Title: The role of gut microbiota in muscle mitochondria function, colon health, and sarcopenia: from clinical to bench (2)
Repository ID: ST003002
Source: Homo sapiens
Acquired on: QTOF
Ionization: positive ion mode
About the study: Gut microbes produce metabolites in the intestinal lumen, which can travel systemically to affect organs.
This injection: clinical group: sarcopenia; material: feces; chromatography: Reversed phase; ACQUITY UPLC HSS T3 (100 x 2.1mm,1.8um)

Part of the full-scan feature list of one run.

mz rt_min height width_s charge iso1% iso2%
265.179 5.90 8.6e2 30 - - -
229.142 5.90 2.7e2 3 - - -
283.190 5.91 4.2e2 27 - - -
279.157 5.92 4.8e2 38 - - -
378.248 5.92 3.1e2 9 - - -
301.141 5.93 4.8e2 2 - - -
241.180 5.94 3.6e2 14 - - -
611.342 5.95 6.3e2 5 - - -
320.258 5.95 3.5e2 2 - - -
427.186 5.96 7.6e2 3 - - -
213.148 5.96 4.3e2 5 - - -
383.203 5.98 3.1e2 2 - - -
267.195 5.99 9.6e2 4 - - -
249.184 5.99 8.9e2 3 - - -
341.193 5.99 3.2e2 5 - - -
331.165 6.00 3.4e2 2 - - -
328.247 6.00 2.7e2 4 - - -
253.180 6.01 2.8e2 7 - - -
95.085 6.02 3.0e2 3 - - -
333.203 6.02 2.7e2 2 - - -
293.172 6.03 2.4e2 4 - - -
355.245 6.05 6.0e2 4 - - -
397.226 6.05 5.1e2 4 - - -
269.105 6.06 1.3e3 4 - - -
275.123 6.06 9.4e2 4 - - -
310.133 6.06 8.3e2 4 - - -
291.089 6.06 7.8e2 3 - - -
499.257 6.06 7.5e2 2 - - -
275.175 6.06 6.7e2 3 - - -
297.158 6.06 5.1e2 2 - - -
367.209 6.06 4.8e2 37 - - -
253.142 6.06 4.7e2 3 - - -
390.190 6.06 4.1e2 2 - - -
367.074 6.06 3.3e2 3 - - -
277.154 6.07 4.3e2 2 - - -
381.310 6.08 7.1e2 6 - - -
283.190 6.08 4.0e2 12 - - -
428.315 6.08 3.3e2 2 - - -
472.243 6.10 1.3e3 3 - - -
107.071 6.10 3.2e2 7 - - -
186.119 6.10 2.8e2 3 - - -
81.070 6.10 3.7e2 7 - - -
241.180 6.11 4.9e2 5 - - -
383.204 6.11 2.8e2 4 - - -
506.348 6.12 5.1e2 3 - - -
311.221 6.12 3.5e2 4 - - -
295.227 6.13 1.0e3 105 - - -
285.253 6.13 4.3e2 2 - - -
360.238 6.13 3.8e2 7 - - -
427.266 6.13 3.5e2 5 - - -
99.980 6.13 3.3e2 8 - - -
240.987 6.13 3.3e2 6 - - -
187.064 6.14 3.5e2 5 - - -
300.217 6.14 3.3e2 5 - - -
253.179 6.14 3.0e2 4 - - -
421.306 6.15 5.7e2 2 - - -
281.173 6.15 3.0e2 6 - - -
95.085 6.15 2.9e2 5 - - -
293.172 6.16 4.3e2 6 - - -
346.258 6.16 3.1e2 6 - - -
355.245 6.18 1.1e3 3 - - -
223.169 6.18 4.7e2 34 - - -
145.123 6.21 5.1e2 6 - - -
385.114 6.22 4.7e2 4 - - -
222.170 6.23 1.2e3 6 - - -
89.060 6.23 7.9e2 7 - - -
306.086 6.23 3.8e2 2 - - -
431.334 6.24 3.1e2 4 - - -
474.357 6.25 4.2e2 2 - - -
318.227 6.27 7.5e2 3 - - -
237.185 6.27 6.8e2 2 - - -
301.200 6.27 6.2e2 2 - - -
250.112 6.27 5.2e2 2 - - -
285.290 6.33 9.6e2 4 - - -
431.335 6.33 3.4e2 8 - - -
209.153 6.34 3.2e2 3 - - -
230.248 6.35 1.3e3 4 - - -
430.331 6.35 9.3e2 18 - - -
393.181 6.35 4.2e2 2 - - -
414.336 6.37 4.2e2 4 - - -
430.367 6.40 8.8e2 4 - - -
293.172 6.40 2.5e2 2 - - -
613.298 6.42 3.8e2 3 - - -
406.352 6.43 1.0e3 4 - - -
474.358 6.44 4.2e2 4 - - -
99.980 6.45 3.2e2 3 - - -
229.140 6.45 2.9e2 3 - - -
425.207 6.46 1.2e3 3 - - -
290.269 6.47 7.4e2 6 - - -
209.153 6.50 3.3e2 9 - - -
107.070 6.50 3.0e2 6 - - -
241.180 6.51 4.6e2 42 - - -
293.172 6.51 2.3e2 6 - - -
367.208 6.52 3.5e2 20 - - -
360.237 6.52 3.1e2 10 - - -
281.173 6.52 2.9e2 10 - - -
318.228 6.53 3.5e2 8 - - -
383.203 6.53 2.9e2 5 - - -
325.199 6.55 2.9e2 13 - - -
99.980 6.56 3.6e2 7 - - -
263.162 6.57 4.6e2 74 - - -
365.193 6.57 4.5e2 49 - - -
283.189 6.58 3.6e2 15 - - -
343.295 6.59 1.3e3 3 - - -
420.228 6.59 1.2e3 4 - - -
163.076 6.59 3.6e2 2 - - -
485.250 6.59 3.5e2 2 - - -
486.259 6.60 1.5e3 3 1 33 -
434.216 6.60 1.3e3 3 1 28 -
484.243 6.60 3.6e2 2 - - -
439.173 6.60 3.2e2 2 - - -
313.237 6.60 5.2e2 11 - - -
502.254 6.60 4.1e2 2 - - -
229.200 6.62 9.4e2 9 - - -
223.169 6.62 5.4e2 45 - - -
175.148 6.63 5.8e2 10 - - -
211.169 6.64 6.0e2 12 - - -
193.159 6.64 7.5e2 8 - - -
266.151 6.64 4.6e2 8 - - -
109.101 6.64 4.2e2 10 - - -
353.230 6.65 7.7e2 17 - - -
95.085 6.65 6.6e2 12 - - -
81.070 6.65 4.6e2 37 - - -
611.342 6.65 3.5e2 5 - - -
279.093 6.66 3.6e2 3 - - -
625.357 6.67 4.4e2 5 - - -
240.987 6.68 2.8e2 24 - - -
158.154 6.69 8.1e2 4 - - -
339.042 6.69 4.6e2 2 - - -
157.974 6.74 3.8e2 5 - - -
261.185 6.74 5.8e2 3 - - -
137.060 6.74 4.5e2 4 - - -
328.248 6.75 8.2e2 37 - - -
256.264 6.75 3.5e2 2 - - -
240.987 6.76 3.2e2 23 - - -
221.153 6.77 2.7e2 3 - - -
316.284 6.78 2.9e2 3 - - -
229.140 6.78 2.8e2 8 - - -
472.341 6.79 2.9e2 2 - - -
338.967 6.79 7.0e2 52 - - -
369.224 6.79 4.6e2 64 - - -
267.196 6.80 4.0e2 30 - - -
283.189 6.83 3.3e2 17 - - -
333.181 6.84 5.0e2 3 - - -
109.064 6.87 3.3e2 2 - - -
333.203 6.89 1.1e3 74 - - -
269.212 6.89 3.3e2 6 - - -
221.153 6.89 3.1e2 4 - - -
335.183 6.91 5.7e2 3 - - -
255.196 6.91 3.4e2 13 - - -
295.189 6.91 2.7e2 2 - - -
385.379 6.92 1.2e3 3 - - -
655.274 6.93 4.9e2 2 - - -
95.086 6.93 3.1e2 4 - - -
279.156 6.93 2.6e2 2 - - -
410.325 6.96 3.3e2 3 - - -
261.139 6.99 7.8e2 4 - - -
587.356 6.99 5.2e2 2 - - -
333.145 6.99 4.8e2 2 - - -
177.090 6.99 1.3e3 3 - - -
388.173 6.99 9.9e2 3 - - -
393.157 6.99 7.6e2 3 - - -
294.182 6.99 7.6e2 4 - - -
446.229 6.99 5.9e2 4 - - -
316.164 6.99 3.9e2 2 - - -
291.158 6.99 3.2e2 4 - - -
462.222 6.99 2.9e2 2 - - -
137.060 7.00 1.1e3 4 - - -
309.169 7.00 4.8e2 4 - - -
396.132 7.00 4.8e2 3 - - -
295.187 7.00 3.2e2 3 - - -
293.173 7.00 2.6e2 5 - - -
529.889 7.01 4.0e2 62 - - -
416.352 7.02 5.2e2 4 - - -
263.161 7.03 3.6e2 9 - - -
430.331 7.03 3.3e2 8 - - -
513.209 7.06 1.4e3 3 1 26 -
249.148 7.09 5.5e2 4 - - -
364.269 7.09 3.7e2 9 - - -
255.195 7.09 3.5e2 17 - - -
189.091 7.09 1.1e3 4 - - -
267.196 7.09 2.2e2 3 - - -
223.169 7.10 3.6e2 7 - - -
82.998 7.10 2.7e2 6 - - -
383.363 7.11 6.0e2 3 - - -
253.216 7.11 5.9e2 27 - - -
81.070 7.13 3.5e2 14 - - -
470.383 7.13 3.4e2 3 - - -
95.085 7.13 2.6e2 4 - - -
311.221 7.14 6.1e2 71 - - -
617.329 7.14 3.7e2 2 - - -
407.326 7.14 7.3e2 3 - - -
180.102 7.14 5.1e2 3 - - -
635.313 7.14 4.1e2 2 - - -
411.271 7.14 3.5e2 2 - - -
447.319 7.15 6.9e2 4 - - -
130.159 7.17 4.7e2 55 - - -
526.431 7.17 2.3e2 6 - - -
346.258 7.19 8.0e2 66 - - -
293.210 7.19 1.1e3 75 - - -
